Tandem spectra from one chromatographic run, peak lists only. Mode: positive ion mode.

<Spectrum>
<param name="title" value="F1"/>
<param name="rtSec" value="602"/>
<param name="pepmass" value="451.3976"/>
<mz>413.2638 318.8719 414.2687 408.4489 449.1838 436.4249 408.0347 244.9447 193.1225 352.1665 122.0718 432.8364 449.3342 212.0953 371.1671 445.1945 238.9892 251.0082 396.6907 226.9471 362.2155 382.2938</mz>
<rel>1.000 0.476 0.476 0.429 0.421 0.413 0.389 0.373 0.341 0.341 0.333 0.333 0.333 0.317 0.317 0.317 0.310 0.310 0.310 0.302 0.302 0.302</rel>
</Spectrum>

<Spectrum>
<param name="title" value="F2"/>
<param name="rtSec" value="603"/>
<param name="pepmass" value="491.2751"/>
<mz>489.2556 488.8290 305.1396 139.8729 270.3203 307.2418 306.2344 251.1848 390.3588 242.2891 242.8470 474.3165 169.0951 318.8044 412.3512 489.3907 381.8621 473.3058 146.8898 289.9177 407.2673 488.3316</mz>
<rel>1.000 0.745 0.491 0.407 0.381 0.381 0.373 0.356 0.347 0.339 0.339 0.339 0.330 0.330 0.330 0.330 0.322 0.314 0.305 0.305 0.305 0.305</rel>
</Spectrum>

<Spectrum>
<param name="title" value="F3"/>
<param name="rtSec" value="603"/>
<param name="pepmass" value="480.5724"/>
<mz>172.1179 464.5295 441.2924 260.8576 447.4437 256.3073 413.2106 244.1325 296.3227 371.1473 239.2292 413.2564 243.2844 349.8475 343.2352 317.2535 477.3986</mz>
<rel>1.000 0.943 0.925 0.906 0.906 0.849 0.849 0.830 0.811 0.773 0.736 0.736 0.717 0.717 0.698 0.661 0.661</rel>
</Spectrum>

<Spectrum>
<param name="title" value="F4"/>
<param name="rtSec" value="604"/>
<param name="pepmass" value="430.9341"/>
<mz>226.9512 320.8716 428.2326 294.9375 158.9612 429.2317 429.3036 393.3707 428.3524 399.7124 237.0855 227.9535 429.3460 412.7471 311.2960 428.3014 392.0235 109.1053 389.1800 251.1310 395.3678 415.2494</mz>
<rel>1.000 0.149 0.146 0.129 0.119 0.113 0.113 0.104 0.077 0.075 0.074 0.072 0.072 0.069 0.066 0.066 0.065 0.059 0.059 0.057 0.057 0.057</rel>
</Spectrum>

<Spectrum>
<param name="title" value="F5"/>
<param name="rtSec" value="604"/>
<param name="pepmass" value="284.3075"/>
<mz>123.1117 277.8380 205.1398 261.9030 170.1031 109.0970 225.2384 282.1634 268.7814 102.1123 61.9577 268.3020 235.8798 239.9961 215.8940 266.2784 60.9670 142.9896 238.8814</mz>
<rel>1.000 0.891 0.855 0.819 0.800 0.782 0.782 0.764 0.727 0.709 0.691 0.691 0.673 0.673 0.655 0.655 0.636 0.636 0.636</rel>
</Spectrum>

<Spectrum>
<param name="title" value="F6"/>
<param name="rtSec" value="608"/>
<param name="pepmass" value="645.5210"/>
<mz>374.8759 226.9512 362.9245 200.9465 311.9315 113.0991 461.2871 306.9008 594.9333 614.4083 531.5327 618.3903 259.1382 626.5077 511.8078 362.8905 443.8820 576.1290 442.8694 643.4149 247.7655 269.9578</mz>
<rel>1.000 0.991 0.740 0.471 0.437 0.429 0.420 0.412 0.412 0.387 0.378 0.378 0.370 0.370 0.361 0.345 0.345 0.345 0.336 0.336 0.328 0.328</rel>
</Spectrum>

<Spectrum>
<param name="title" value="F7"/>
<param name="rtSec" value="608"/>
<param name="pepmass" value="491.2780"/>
<mz>262.1871 473.3194 288.9229 306.2404 411.0518 223.1830 489.3340 270.1507 274.8481 430.1420 469.2515 205.1231 489.2588 249.1519 294.9409 188.9969 191.0323 245.1071 363.8389 263.1837 278.2135 409.3311</mz>
<rel>1.000 0.800 0.640 0.590 0.560 0.550 0.550 0.530 0.520 0.490 0.490 0.470 0.460 0.450 0.450 0.430 0.430 0.430 0.430 0.420 0.420 0.420</rel>
</Spectrum>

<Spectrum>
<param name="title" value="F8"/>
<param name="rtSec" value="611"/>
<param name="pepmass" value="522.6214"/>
<mz>388.8526 520.5833 320.8635 481.2904 252.8766 130.1631 184.8912 330.8549 488.3309 474.5641 318.8563 371.1690 184.1235 482.2964 379.0136 519.3353 223.1293 251.8763 489.3473 216.9395 278.2101 322.8682</mz>
<rel>1.000 0.831 0.803 0.676 0.606 0.387 0.373 0.373 0.373 0.366 0.359 0.359 0.352 0.345 0.338 0.338 0.331 0.331 0.331 0.317 0.317 0.317</rel>
</Spectrum>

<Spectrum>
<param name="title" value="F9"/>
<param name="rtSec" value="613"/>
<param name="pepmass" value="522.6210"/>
<mz>320.8649 184.8880 268.2927 506.5538 388.8491 481.3640 264.1271 288.9236 223.0966 421.0732 364.3665 439.2361 488.3261 488.8324 260.8900 520.5822 305.9184 393.2939 519.3804 254.7743 285.2879 376.7351</mz>
<rel>1.000 0.918 0.895 0.837 0.825 0.639 0.628 0.593 0.569 0.569 0.535 0.535 0.523 0.523 0.512 0.512 0.500 0.500 0.500 0.488 0.488 0.488</rel>
</Spectrum>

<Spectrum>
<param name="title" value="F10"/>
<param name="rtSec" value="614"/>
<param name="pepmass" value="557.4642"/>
<mz>554.3732 226.9540 238.8260 525.1370 525.8304 437.5062 351.2855 238.9306 325.2354 495.8344 281.0547 158.9642 184.8855 288.9201 540.5386 446.4506 554.8699 555.3222 217.0740 227.2019 329.2203 467.8204</mz>
<rel>1.000 0.633 0.349 0.349 0.343 0.337 0.319 0.308 0.308 0.308 0.302 0.290 0.284 0.284 0.284 0.278 0.266 0.266 0.260 0.260 0.260 0.260</rel>
</Spectrum>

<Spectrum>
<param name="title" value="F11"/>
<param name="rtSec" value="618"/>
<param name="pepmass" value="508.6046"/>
<mz>226.9504 306.8960 506.5735 439.1475 440.1578 372.1627 215.1171 399.1082 207.0998 492.5391 201.0111 270.3073 240.9034 406.3042 505.4030 373.7039 494.1789 242.9245 256.2594 499.8753 505.2822 506.4055</mz>
<rel>1.000 0.548 0.518 0.489 0.482 0.460 0.402 0.387 0.358 0.350 0.343 0.336 0.329 0.321 0.321 0.314 0.307 0.299 0.299 0.299 0.299 0.299</rel>
</Spectrum>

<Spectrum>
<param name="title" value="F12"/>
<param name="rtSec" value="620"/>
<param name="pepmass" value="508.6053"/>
<mz>226.9469 256.3061 288.9424 440.8631 255.2854 133.0850 228.9749 307.0262 506.5629 276.9363 201.9740 506.3972 242.2795 254.2880 302.1882 404.7568 293.1861 165.1282 243.1321 283.3177 306.8860 338.0087</mz>
<rel>1.000 0.544 0.488 0.464 0.408 0.400 0.400 0.400 0.400 0.368 0.360 0.360 0.336 0.328 0.328 0.328 0.320 0.312 0.312 0.312 0.312 0.312</rel>
</Spectrum>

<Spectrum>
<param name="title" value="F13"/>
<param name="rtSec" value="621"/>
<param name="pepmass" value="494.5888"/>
<mz>226.9533 288.9246 362.9246 279.8053 270.3139 307.2498 492.5479 185.8963 277.1819 211.2239 351.2374 379.7729 383.9571 491.3298 294.9489 234.1290 311.9311 424.8977 492.3271 238.2484 370.2662 425.3652</mz>
<rel>1.000 0.360 0.345 0.269 0.249 0.249 0.249 0.244 0.244 0.239 0.228 0.223 0.223 0.223 0.218 0.213 0.208 0.208 0.208 0.203 0.203 0.203</rel>
</Spectrum>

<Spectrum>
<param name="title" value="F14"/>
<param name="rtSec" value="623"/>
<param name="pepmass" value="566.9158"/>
<mz>226.9517 362.9235 158.9645 364.9291 431.9157 294.9370 363.9352 565.3727 430.9116 430.4052 367.2813 159.9655 185.8934 392.2087 434.3942 156.0608 305.8281 470.3676 368.7893 284.9380 339.1513 477.7680</mz>
<rel>1.000 0.380 0.291 0.258 0.193 0.176 0.153 0.142 0.135 0.111 0.096 0.093 0.093 0.091 0.091 0.089 0.089 0.089 0.084 0.082 0.080 0.080</rel>
</Spectrum>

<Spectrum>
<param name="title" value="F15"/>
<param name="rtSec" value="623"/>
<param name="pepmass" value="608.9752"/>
<mz>540.8961 200.9530 336.9241 565.6451 600.4318 224.0901 281.1782 607.3521 134.0579 391.2635 474.9392 301.2171 268.9543 347.2557 606.4764 306.2075 473.9739 283.2643 425.0632 430.9214 441.8751 605.4879</mz>
<rel>1.000 0.827 0.684 0.561 0.561 0.551 0.551 0.531 0.510 0.510 0.510 0.500 0.469 0.469 0.469 0.449 0.449 0.439 0.439 0.439 0.439 0.439</rel>
</Spectrum>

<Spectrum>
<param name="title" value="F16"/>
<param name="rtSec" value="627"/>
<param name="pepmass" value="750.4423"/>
<mz>709.3821 711.3820 710.3846 712.3841</mz>
<rel>1.000 0.468 0.448 0.183</rel>
</Spectrum>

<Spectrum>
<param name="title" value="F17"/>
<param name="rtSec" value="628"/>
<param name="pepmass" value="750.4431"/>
<mz>709.3796 710.3832 711.3818 712.3819 713.3854</mz>
<rel>1.000 0.474 0.366 0.216 0.038</rel>
</Spectrum>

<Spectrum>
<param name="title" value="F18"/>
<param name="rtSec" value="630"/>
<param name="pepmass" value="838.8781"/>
<mz>226.9514 702.8687 362.9262 430.9087 634.8666 158.9622 703.8762 770.8525 566.8907 604.7244 729.2794 294.9391 771.8814 177.2017 665.9044 322.8718 228.9483 250.9486 369.1111 397.2265 310.2432 439.7201</mz>
<rel>1.000 0.394 0.238 0.207 0.137 0.130 0.123 0.113 0.106 0.079 0.079 0.077 0.075 0.074 0.074 0.070 0.068 0.068 0.068 0.068 0.067 0.067</rel>
</Spectrum>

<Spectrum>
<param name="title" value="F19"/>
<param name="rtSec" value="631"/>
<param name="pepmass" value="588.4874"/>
<mz>388.3187 389.3219 223.1302 360.3199 472.3738 473.3789 390.3228 456.8494 276.1960 404.3161 586.6002 474.3973 528.4467 226.9475 388.8579 488.3712 558.4570 553.8954 420.3050 387.3059 252.8735 137.0582</mz>
<rel>1.000 0.417 0.405 0.110 0.099 0.084 0.073 0.059 0.058 0.058 0.057 0.055 0.055 0.053 0.051 0.051 0.050 0.049 0.048 0.047 0.045 0.044</rel>
</Spectrum>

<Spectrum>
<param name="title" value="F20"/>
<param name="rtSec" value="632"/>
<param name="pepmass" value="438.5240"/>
<mz>371.1654 354.1606 134.1252 165.0138 188.8330 212.2407 158.9633 282.7328 184.8969 328.6583 175.0416 298.2827 354.9025 436.3532</mz>
<rel>1.000 0.583 0.454 0.435 0.417 0.417 0.407 0.379 0.361 0.352 0.343 0.333 0.333 0.315</rel>
</Spectrum>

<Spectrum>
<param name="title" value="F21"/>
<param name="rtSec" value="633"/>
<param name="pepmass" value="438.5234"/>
<mz>371.1649 303.9036 380.1960 203.1441 242.2836 190.9882 325.8750 394.4153 275.0393 284.0858 365.3052 374.1516 409.2822 400.8676 402.2632 228.9573 233.9099 300.8964 301.1724 250.7374 389.1891 133.9844</mz>
<rel>1.000 0.267 0.249 0.235 0.226 0.221 0.212 0.207 0.203 0.203 0.189 0.184 0.184 0.180 0.180 0.175 0.175 0.175 0.175 0.171 0.171 0.166</rel>
</Spectrum>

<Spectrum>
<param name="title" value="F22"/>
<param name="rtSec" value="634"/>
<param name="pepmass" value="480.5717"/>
<mz>441.2962 430.9095 135.9030 368.7897 442.3023 255.2826 439.3192 432.1372 411.1078 444.0912 207.1486 238.1195 242.2737 343.2096 456.8375 350.8385</mz>
<rel>1.000 0.297 0.231 0.226 0.226 0.215 0.215 0.210 0.205 0.200 0.195 0.190 0.185 0.185 0.185 0.179</rel>
</Spectrum>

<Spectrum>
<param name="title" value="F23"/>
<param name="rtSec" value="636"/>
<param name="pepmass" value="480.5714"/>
<mz>441.2998 464.5215 249.2083 182.1871 216.9277 306.2881 436.4795 323.1972 252.8689 258.2661 343.1291 280.1585 282.3177 442.3056 267.1531 269.8138 371.1477 457.3142 460.7378 478.3237</mz>
<rel>1.000 0.519 0.481 0.453 0.453 0.443 0.443 0.415 0.396 0.396 0.396 0.377 0.368 0.358 0.340 0.340 0.340 0.340 0.340 0.311</rel>
</Spectrum>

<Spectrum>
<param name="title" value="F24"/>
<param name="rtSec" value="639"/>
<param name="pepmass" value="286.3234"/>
<mz>284.2930 284.3314 269.3111 193.8372 192.8743 59.0481 171.2163 211.8873 237.0220 206.9687 127.0693 191.8338 127.1523 175.9697 157.0847 243.1331 226.9478 148.0526 169.1189 130.9864 215.1732 246.2021</mz>
<rel>1.000 0.446 0.283 0.249 0.232 0.219 0.214 0.214 0.214 0.210 0.193 0.193 0.189 0.189 0.176 0.176 0.172 0.167 0.167 0.163 0.163 0.163</rel>
</Spectrum>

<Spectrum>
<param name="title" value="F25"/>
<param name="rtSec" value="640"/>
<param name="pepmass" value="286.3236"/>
<mz>284.2950 284.3329 243.8833 268.2948 206.0048 246.8862 262.8917 239.1466 269.3044 277.0333 220.9323 271.1952 232.1847 144.1010 186.8828 223.8971 216.9190</mz>
<rel>1.000 0.935 0.708 0.449 0.286 0.286 0.286 0.259 0.259 0.254 0.227 0.222 0.216 0.211 0.200 0.200 0.178</rel>
</Spectrum>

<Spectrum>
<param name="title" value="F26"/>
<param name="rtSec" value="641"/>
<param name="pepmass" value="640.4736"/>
<mz>226.9544 637.9663 638.4694 637.4732 632.9543 638.6155 508.3156 442.8762 533.3141 623.1304 430.9046 638.3597 302.2235 336.9337 272.7000 630.4636 115.1142 283.2581 241.1230 362.9203 439.3362 426.1478</mz>
<rel>1.000 0.559 0.309 0.295 0.282 0.277 0.259 0.255 0.241 0.241 0.232 0.227 0.223 0.223 0.209 0.209 0.205 0.205 0.200 0.200 0.200 0.195</rel>
</Spectrum>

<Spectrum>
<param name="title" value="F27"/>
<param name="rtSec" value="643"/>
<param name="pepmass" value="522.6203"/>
<mz>520.5756 252.8730 270.3141 279.1003 320.8594 388.8469 144.9861 479.2183 150.0860 271.2736 519.4124 273.0135 271.3097 509.2087 268.2699 455.3291 162.9418 184.8891 238.9064 372.1759 466.4836 288.9160</mz>
<rel>1.000 0.878 0.788 0.512 0.471 0.471 0.439 0.439 0.431 0.431 0.423 0.390 0.382 0.366 0.358 0.350 0.341 0.341 0.333 0.325 0.325 0.317</rel>
</Spectrum>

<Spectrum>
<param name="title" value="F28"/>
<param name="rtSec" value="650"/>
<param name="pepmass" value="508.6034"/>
<mz>184.8918 158.9612 233.0139 338.8746 190.9037 310.3109 138.1234 388.8681 205.0354 325.8475 414.7935 441.2962 226.9498 414.9840 318.8166 506.5109 238.9288 329.2510 370.0764 306.8955 337.1916 506.3228</mz>
<rel>1.000 0.855 0.822 0.822 0.774 0.774 0.758 0.758 0.742 0.742 0.742 0.742 0.726 0.709 0.677 0.677 0.645 0.629 0.629 0.613 0.613 0.613</rel>
</Spectrum>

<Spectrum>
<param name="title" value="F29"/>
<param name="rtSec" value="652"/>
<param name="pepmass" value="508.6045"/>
<mz>506.5543 306.9005 256.3010 226.9518 371.1622 374.8847 475.3029 473.4003 238.9103 372.1525 242.2807 506.1794 441.1581 445.3687 506.5958 405.8368 506.3182 297.8744 444.3068 184.8863 287.3159 432.8217</mz>
<rel>1.000 0.890 0.759 0.693 0.594 0.561 0.561 0.528 0.517 0.506 0.495 0.495 0.484 0.484 0.484 0.462 0.462 0.451 0.451 0.429 0.429 0.429</rel>
</Spectrum>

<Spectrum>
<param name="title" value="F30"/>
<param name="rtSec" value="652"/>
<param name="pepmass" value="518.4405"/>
<mz>226.9495 334.2736 516.3694 515.3964 284.2948 137.0566 361.3768 207.1400 243.9377 270.3085 516.8322 133.0972 216.9211 419.3246 451.1365 351.9515 516.5360 330.0674 418.3322 503.5011 335.2760 515.3519</mz>
<rel>1.000 0.760 0.507 0.425 0.384 0.377 0.370 0.343 0.329 0.322 0.308 0.288 0.281 0.267 0.267 0.247 0.247 0.240 0.240 0.240 0.233 0.219</rel>
</Spectrum>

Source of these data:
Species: Cyanobacteria
Mass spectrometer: maXis
Preparation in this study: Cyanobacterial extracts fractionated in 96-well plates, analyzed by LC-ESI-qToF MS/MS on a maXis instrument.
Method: LC-ESI-qToF MS/MS, maXis
Dataset: Cyanobacteria
